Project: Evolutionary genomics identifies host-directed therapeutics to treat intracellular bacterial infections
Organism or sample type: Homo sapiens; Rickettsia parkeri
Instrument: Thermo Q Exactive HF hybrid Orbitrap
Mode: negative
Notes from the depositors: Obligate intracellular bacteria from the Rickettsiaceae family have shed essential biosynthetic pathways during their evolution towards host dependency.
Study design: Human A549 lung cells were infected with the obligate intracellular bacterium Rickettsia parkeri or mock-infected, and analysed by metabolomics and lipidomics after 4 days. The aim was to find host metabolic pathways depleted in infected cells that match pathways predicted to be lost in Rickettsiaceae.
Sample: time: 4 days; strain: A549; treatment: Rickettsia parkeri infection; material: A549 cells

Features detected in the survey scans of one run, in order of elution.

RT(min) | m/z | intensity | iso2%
3.39 | 401.267 | 2.8e5 | -
3.39 | 497.287 | 2.3e5 | -
3.39 | 518.331 | 2.2e5 | -
3.39 | 429.337 | 4.3e5 | -
3.39 | 429.268 | 1.8e5 | -
3.39 | 662.441 | 1.7e5 | -
3.40 | 509.331 | 2.3e5 | -
3.41 | 594.415 | 6.1e5 | -
3.41 | 590.240 | 4.4e5 | -
3.41 | 479.374 | 2.7e5 | -
3.41 | 559.348 | 1.8e5 | -
3.42 | 423.385 | 5.0e5 | -
3.42 | 580.399 | 4.5e5 | -
3.42 | 562.352 | 4.0e5 | -
3.42 | 369.301 | 2.0e5 | -
3.45 | 321.280 | 1.2e6 | -
3.45 | 560.372 | 5.5e5 | -
3.45 | 460.347 | 4.1e5 | -
3.45 | 778.562 | 3.2e5 | 17
3.45 | 764.547 | 2.3e5 | -
3.45 | 951.547 | 1.9e5 | -
3.45 | 806.557 | 4.5e5 | -
3.45 | 792.541 | 2.6e5 | -
3.45 | 429.322 | 2.0e5 | -
3.46 | 680.268 | 4.7e5 | -
3.46 | 443.338 | 4.3e5 | -
3.46 | 582.416 | 3.3e5 | -
3.46 | 743.264 | 2.7e5 | -
3.46 | 768.483 | 1.9e5 | -
3.47 | 596.431 | 5.2e5 | -
3.47 | 400.306 | 2.8e5 | -
3.47 | 365.305 | 2.7e5 | -
3.47 | 403.306 | 1.4e6 | -
3.47 | 463.344 | 5.3e5 | -
3.47 | 674.497 | 3.2e5 | -
3.47 | 313.078 | 3.1e5 | -
3.48 | 641.573 | 1.1e6 | -
3.48 | 528.391 | 6.7e5 | -
3.48 | 490.357 | 4.0e5 | -
3.48 | 241.217 | 3.2e5 | -
3.49 | 393.277 | 1.0e6 | -
3.49 | 529.274 | 6.2e5 | -
3.49 | 298.130 | 6.2e5 | -
3.49 | 717.249 | 5.7e5 | -
3.49 | 776.509 | 5.6e5 | -
3.49 | 560.333 | 5.1e5 | -
3.49 | 899.532 | 4.8e5 | -
3.49 | 292.192 | 4.7e5 | -
3.49 | 515.258 | 3.5e5 | -
3.50 | 265.148 | 1.7e6 | -
3.50 | 574.349 | 1.6e6 | -
3.50 | 379.252 | 1.5e6 | -
3.50 | 671.522 | 1.3e6 | -
3.50 | 729.626 | 1.3e6 | -
3.50 | 325.184 | 1.3e6 | -
3.50 | 687.579 | 1.1e6 | -
3.50 | 301.788 | 7.1e5 | -
3.50 | 481.331 | 6.9e5 | -
3.50 | 901.545 | 6.4e5 | -
3.50 | 634.346 | 5.3e5 | -
3.50 | 657.506 | 5.0e5 | -
3.50 | 221.154 | 4.8e5 | -
3.50 | 472.240 | 4.6e5 | -
3.50 | 512.244 | 4.0e5 | -
3.50 | 561.303 | 4.0e5 | -
3.50 | 338.197 | 3.4e5 | -
3.50 | 352.213 | 3.1e5 | -
3.50 | 437.291 | 3.0e5 | -
3.50 | 656.353 | 2.9e5 | -
3.50 | 625.505 | 2.3e5 | -
3.50 | 359.296 | 1.5e6 | -
3.50 | 433.255 | 1.2e6 | -
3.50 | 311.169 | 1.0e6 | -
3.50 | 383.189 | 9.7e5 | -
3.50 | 329.270 | 9.6e5 | -
3.50 | 236.105 | 7.2e5 | -
3.50 | 419.320 | 7.0e5 | -
3.50 | 358.151 | 6.3e5 | -
3.50 | 309.173 | 5.7e5 | -
3.50 | 441.253 | 5.5e5 | -
3.50 | 297.243 | 4.9e5 | -
3.50 | 826.525 | 4.9e5 | -
3.50 | 753.524 | 4.9e5 | -
3.50 | 715.456 | 4.7e5 | -
3.50 | 297.153 | 4.4e5 | -
3.50 | 310.202 | 4.3e5 | -
3.50 | 439.283 | 4.1e5 | -
3.50 | 369.337 | 3.8e5 | -
3.50 | 493.367 | 3.3e5 | -
3.50 | 544.280 | 3.1e5 | -
3.50 | 445.354 | 3.1e5 | -
3.50 | 577.324 | 2.9e5 | -
3.50 | 235.121 | 2.7e5 | -
3.51 | 441.337 | 9.7e5 | -
3.51 | 433.335 | 9.4e5 | -
3.51 | 344.135 | 4.4e5 | -
3.51 | 287.994 | 3.2e5 | -
3.51 | 467.305 | 3.2e5 | -
3.51 | 281.933 | 2.5e5 | -
3.52 | 998.168 | 8.0e5 | -
